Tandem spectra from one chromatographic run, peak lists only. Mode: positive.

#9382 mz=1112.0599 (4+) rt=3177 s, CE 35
vs [over 50%] at m/z 1145.014 1204.608 1248.149 1291.491 1341.555 1379.021 1422.268.
s [20 to 50%] at m/z 1026.805 1064.282 1083.990 1145.704 1180.189 1180.992 1198.309 1249.051 1292.419 1340.753.
m [5 to 20%] at m/z 701.474 827.368 828.125 832.541 833.551 904.613 905.697 928.045 992.408 993.593 1027.525 1150.712 1174.616 1199.233 1203.673 1240.778 1241.507 1379.923 1423.115.

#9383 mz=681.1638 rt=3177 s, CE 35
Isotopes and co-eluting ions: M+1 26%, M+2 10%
vs [over 50%] at m/z 301.151 549.184.
m [5 to 20%] at m/z 286.144 505.295 595.170 648.306 649.389 662.272 663.266.
w [up to 5%] at m/z 419.169 463.153 621.412.

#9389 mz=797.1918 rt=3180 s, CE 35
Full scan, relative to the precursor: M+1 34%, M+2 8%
vs [over 50%] at m/z 271.076 519.216.
m [5 to 20%] at m/z 261.095 549.160 779.373.
w [up to 5%] at m/z 403.191.

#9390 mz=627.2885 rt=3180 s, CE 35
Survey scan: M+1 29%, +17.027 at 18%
vs [over 50%] at m/z 583.445 609.399.
s [20 to 50%] at m/z 595.214 608.323.
m [5 to 20%] at m/z 271.063 285.133 301.153 303.344 305.056 343.346 361.011 362.898 371.423 379.304 381.297 398.394 410.656 417.255 421.103 447.396 451.202 487.419 535.674 541.400 551.754 557.378 561.270 564.453 565.481 581.397 582.657 590.072 591.563 599.386 602.400 617.287.

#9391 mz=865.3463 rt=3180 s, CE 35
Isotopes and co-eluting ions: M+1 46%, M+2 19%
vs [over 50%] at m/z 271.161.
s [20 to 50%] at m/z 433.198 685.452 821.082 846.747 847.429.
m [5 to 20%] at m/z 312.841 361.122 379.223 396.941 409.290 428.137 519.181 551.236 567.440 593.398 598.358 616.389 617.280 635.065 637.245 670.559 678.407 684.739 689.373 699.193 702.373 717.742 777.449 779.190 819.416 821.709 832.843 834.967 849.617 850.592.

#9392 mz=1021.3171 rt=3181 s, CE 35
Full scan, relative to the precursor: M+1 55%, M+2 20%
vs [over 50%] at m/z 975.262.
s [20 to 50%] at m/z 519.158 939.232 957.332.
m [5 to 20%] at m/z 709.267 727.285 813.292.
w [up to 5%] at m/z 691.220 1003.366.

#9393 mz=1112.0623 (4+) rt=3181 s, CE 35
vs [over 50%] at m/z 1145.661 1180.312 1291.692 1341.082 1378.964 1379.699 1422.337.
s [20 to 50%] at m/z 1064.534 1083.572 1144.782 1151.699 1198.106 1199.042 1204.718 1248.337 1249.064 1292.447 1423.152.
m [5 to 20%] at m/z 571.591 701.570 977.488 992.675 993.824 1026.704 1065.366 1084.358 1089.282 1142.013 1174.424 1175.069 1181.248 1240.937 1242.020 1247.721 1253.840 1341.928.

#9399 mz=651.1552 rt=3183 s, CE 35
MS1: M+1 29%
vs [over 50%] at m/z 271.109 519.159.
m [5 to 20%] at m/z 565.279.
w [up to 5%] at m/z 433.141.

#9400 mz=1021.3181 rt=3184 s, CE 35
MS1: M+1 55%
vs [over 50%] at m/z 975.221.
s [20 to 50%] at m/z 519.167 939.315 957.268.
m [5 to 20%] at m/z 727.302 813.172.

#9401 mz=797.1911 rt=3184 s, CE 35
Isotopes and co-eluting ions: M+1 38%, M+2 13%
vs [over 50%] at m/z 271.155 519.133.
m [5 to 20%] at m/z 549.168 779.326.
w [up to 5%] at m/z 261.067 313.213 403.209.

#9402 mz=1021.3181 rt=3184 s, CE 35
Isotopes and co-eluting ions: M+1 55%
vs [over 50%] at m/z 975.194.
s [20 to 50%] at m/z 519.212 939.314 957.343.
m [5 to 20%] at m/z 727.279 813.240.

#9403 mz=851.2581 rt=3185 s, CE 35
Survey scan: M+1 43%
vs [over 50%] at m/z 271.082 519.172.
m [5 to 20%] at m/z 433.053 520.156 603.378.
w [up to 5%] at m/z 832.613 833.416.

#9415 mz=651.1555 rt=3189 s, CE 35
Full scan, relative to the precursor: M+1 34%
vs [over 50%] at m/z 271.071 519.178.
m [5 to 20%] at m/z 565.198.
w [up to 5%] at m/z 433.198.

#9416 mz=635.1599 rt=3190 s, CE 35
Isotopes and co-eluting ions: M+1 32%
vs [over 50%] at m/z 255.066 503.173.
m [5 to 20%] at m/z 417.152.

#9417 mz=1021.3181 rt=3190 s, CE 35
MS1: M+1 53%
vs [over 50%] at m/z 975.197.
s [20 to 50%] at m/z 519.242 939.215 957.404.
m [5 to 20%] at m/z 727.214 813.353.

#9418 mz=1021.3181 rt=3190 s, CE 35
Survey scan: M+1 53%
vs [over 50%] at m/z 975.241.
s [20 to 50%] at m/z 519.202 939.227 957.290.
m [5 to 20%] at m/z 727.334 813.302.

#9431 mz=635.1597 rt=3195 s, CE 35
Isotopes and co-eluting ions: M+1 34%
vs [over 50%] at m/z 255.056 503.146.
m [5 to 20%] at m/z 417.155.

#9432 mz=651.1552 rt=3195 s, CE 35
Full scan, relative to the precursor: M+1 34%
vs [over 50%] at m/z 271.087 519.171.
w [up to 5%] at m/z 433.107 565.142.

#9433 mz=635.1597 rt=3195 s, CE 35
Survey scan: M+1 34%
vs [over 50%] at m/z 255.075 503.115.
m [5 to 20%] at m/z 256.063 504.215.
w [up to 5%] at m/z 417.069.

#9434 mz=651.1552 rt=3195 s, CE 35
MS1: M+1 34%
vs [over 50%] at m/z 271.090 519.157.
m [5 to 20%] at m/z 272.155 520.197 565.086.
w [up to 5%] at m/z 433.133.

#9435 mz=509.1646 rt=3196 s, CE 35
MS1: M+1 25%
vs [over 50%] at m/z 243.087 261.226 491.205.
s [20 to 50%] at m/z 343.120 463.410 473.122.
m [5 to 20%] at m/z 213.020 345.115 455.178 475.355 490.374.
w [up to 5%] at m/z 342.171 355.202 465.395.

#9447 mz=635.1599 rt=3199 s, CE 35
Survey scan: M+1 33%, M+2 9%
vs [over 50%] at m/z 255.070 503.139.
m [5 to 20%] at m/z 417.065.

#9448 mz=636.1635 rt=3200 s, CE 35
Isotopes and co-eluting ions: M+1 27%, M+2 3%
vs [over 50%] at m/z 255.116 503.182.
m [5 to 20%] at m/z 256.078 504.172 549.064.

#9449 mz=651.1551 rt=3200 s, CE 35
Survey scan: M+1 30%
vs [over 50%] at m/z 271.109 519.171.
m [5 to 20%] at m/z 272.188 520.248 565.099.
w [up to 5%] at m/z 433.092.

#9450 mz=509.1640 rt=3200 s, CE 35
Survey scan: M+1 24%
vs [over 50%] at m/z 243.082 261.102 343.239 463.296 473.105 491.192.
s [20 to 50%] at m/z 345.153 490.592.
m [5 to 20%] at m/z 212.985 342.352 355.112 399.260 475.297 481.417.
w [up to 5%] at m/z 189.158 197.120 267.014 379.141 455.089 464.541 476.804.

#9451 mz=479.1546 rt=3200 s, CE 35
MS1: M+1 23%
vs [over 50%] at m/z 231.061 347.126 449.281.
s [20 to 50%] at m/z 331.288 434.030 461.258.
m [5 to 20%] at m/z 175.059 317.061 321.230 364.863 393.064 435.353 442.763 443.379 460.384.
w [up to 5%] at m/z 329.782 339.195 451.381.

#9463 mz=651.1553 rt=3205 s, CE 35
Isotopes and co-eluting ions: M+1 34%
vs [over 50%] at m/z 271.075 519.110.
m [5 to 20%] at m/z 272.138 433.086 520.247 565.086.

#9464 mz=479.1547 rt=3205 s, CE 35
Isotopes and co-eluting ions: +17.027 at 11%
vs [over 50%] at m/z 231.112 347.133 449.051.
s [20 to 50%] at m/z 331.341 461.318.
m [5 to 20%] at m/z 175.018 317.073 434.237 435.253 443.304 447.970 460.407.
w [up to 5%] at m/z 357.265 363.825 419.273.

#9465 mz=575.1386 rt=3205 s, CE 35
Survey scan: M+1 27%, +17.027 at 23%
vs [over 50%] at m/z 556.283 557.380.
s [20 to 50%] at m/z 307.352 531.150.
m [5 to 20%] at m/z 231.243 237.149 243.147 287.117 288.806 308.319 309.200 325.274 327.210 335.353 345.222 357.172 375.399 399.274 411.358 413.235 419.657 431.071 451.013 484.316 493.542 515.215 521.236 528.816 530.006 531.869 538.848 545.608 547.460 554.300 558.439 565.807.

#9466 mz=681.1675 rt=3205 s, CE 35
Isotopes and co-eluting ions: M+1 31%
vs [over 50%] at m/z 301.175 549.213.
m [5 to 20%] at m/z 286.129 595.100 648.328 662.331 663.246.
w [up to 5%] at m/z 463.077.

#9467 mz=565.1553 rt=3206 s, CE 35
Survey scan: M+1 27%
vs [over 50%] at m/z 271.082.
s [20 to 50%] at m/z 433.102.

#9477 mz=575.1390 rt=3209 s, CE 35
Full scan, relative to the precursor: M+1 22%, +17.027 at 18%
vs [over 50%] at m/z 556.228 557.216.
s [20 to 50%] at m/z 308.257 411.147 538.354.
m [5 to 20%] at m/z 257.073 287.317 290.288 307.072 327.360 328.133 361.833 377.227 390.865 393.016 395.214 413.228 424.456 431.008 432.266 437.474 488.477 494.164 512.293 515.672 518.737 529.177 530.176 539.287 543.120 547.584 550.585 558.318 559.354 565.314 566.288.

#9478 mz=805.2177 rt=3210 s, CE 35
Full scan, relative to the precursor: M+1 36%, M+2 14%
vs [over 50%] at m/z 271.076 519.171.
m [5 to 20%] at m/z 433.152 557.218 787.496.

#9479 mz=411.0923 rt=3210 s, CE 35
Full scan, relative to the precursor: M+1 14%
vs [over 50%] at m/z 163.004.
m [5 to 20%] at m/z 145.053 307.268 393.180.
w [up to 5%] at m/z 181.068.

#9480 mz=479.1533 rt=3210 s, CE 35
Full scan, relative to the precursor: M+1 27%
vs [over 50%] at m/z 231.117 347.120 449.115.
s [20 to 50%] at m/z 331.326 461.344.
m [5 to 20%] at m/z 175.037 270.930 273.189 287.140 302.674 313.162 375.133 432.958 433.737 434.756 435.433 443.323 451.283 460.535 470.494.
w [up to 5%] at m/z 317.301 330.253 335.080 387.196 417.211 442.070 469.573.

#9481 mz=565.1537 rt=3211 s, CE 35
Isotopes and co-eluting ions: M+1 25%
vs [over 50%] at m/z 271.097.
s [20 to 50%] at m/z 433.088.

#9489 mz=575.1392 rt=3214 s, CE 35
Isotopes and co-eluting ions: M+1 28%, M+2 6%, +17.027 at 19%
vs [over 50%] at m/z 556.290 557.337.
s [20 to 50%] at m/z 395.261 413.298 427.153 450.335 515.223 565.823.
m [5 to 20%] at m/z 219.151 257.130 258.932 271.230 289.109 290.322 308.308 327.102 333.205 399.229 409.439 411.046 428.362 440.744 445.218 447.266 452.077 476.507 501.081 527.314 529.112 530.077 531.558 533.299 538.485 546.420 547.507 566.645.

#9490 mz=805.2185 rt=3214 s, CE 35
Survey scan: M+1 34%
vs [over 50%] at m/z 271.071 519.156.
m [5 to 20%] at m/z 433.101 557.219.

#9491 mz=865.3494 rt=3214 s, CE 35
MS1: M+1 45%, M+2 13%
vs [over 50%] at m/z 271.108 433.094.
m [5 to 20%] at m/z 313.242 397.146 685.321 703.406 847.411.

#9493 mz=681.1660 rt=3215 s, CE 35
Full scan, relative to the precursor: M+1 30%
vs [over 50%] at m/z 301.185.
s [20 to 50%] at m/z 549.171.
m [5 to 20%] at m/z 286.161 463.138 505.196 595.125 662.305.
w [up to 5%] at m/z 663.347.

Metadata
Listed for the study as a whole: Petroselinum crispum, blank sample
Acquired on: LTQ-FT (Thermo Fisher Scientific)
Sample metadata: organism: Petroselinum crispum; tissue: shoot; cultivar: Paramount; treatment: cultivation shelf grown, 15N labeled
Project: LC-MS analysis of parsley
